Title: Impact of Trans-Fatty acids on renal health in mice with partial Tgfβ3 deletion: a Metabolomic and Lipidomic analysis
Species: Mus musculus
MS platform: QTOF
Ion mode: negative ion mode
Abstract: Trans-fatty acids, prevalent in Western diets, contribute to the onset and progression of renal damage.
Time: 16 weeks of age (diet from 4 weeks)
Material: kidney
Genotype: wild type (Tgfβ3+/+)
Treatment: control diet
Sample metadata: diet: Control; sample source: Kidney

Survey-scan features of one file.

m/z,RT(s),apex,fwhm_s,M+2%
969.490,872,1.4e3,31,-
734.499,872,1.3e3,24,-
923.494,872,1.1e3,32,-
966.504,872,1.0e3,19,-
763.567,873,1.6e3,34,-
976.499,873,1.6e3,55,-
892.539,873,1.1e3,24,-
864.502,873,1.1e3,27,-
921.564,874,2.9e3,42,-
830.524,874,2.4e3,25,-
221.025,874,1.7e3,158,-
1037.477,874,1.5e3,36,-
217.861,875,1.2e3,103,-
108.988,875,1.0e3,37,-
836.527,875,1.0e3,7,-
964.541,876,1.6e3,70,44
948.153,876,1.1e3,123,-
352.857,877,1.5e3,37,-
831.526,877,1.2e3,20,-
922.564,877,1.0e3,36,-
262.858,877,9.6e2,27,-
1005.515,878,1.1e3,69,-
991.038,879,2.9e3,12,-
846.436,880,2.5e3,21,-
977.530,880,2.4e3,18,-
1014.041,880,1.4e3,10,-
860.499,880,1.1e3,53,-
960.432,881,2.3e3,11,-
876.475,881,1.4e3,12,-
898.563,881,1.0e3,25,-
1009.471,881,1.0e3,16,-
883.492,882,2.4e3,18,-
877.468,882,1.8e3,14,-
728.523,882,1.7e3,13,-
951.484,882,1.2e3,23,-
929.532,882,1.1e3,17,-
959.425,883,1.2e3,13,-
1030.521,883,1.1e3,27,-
164.895,883,9.7e2,31,-
228.990,883,9.6e2,38,-
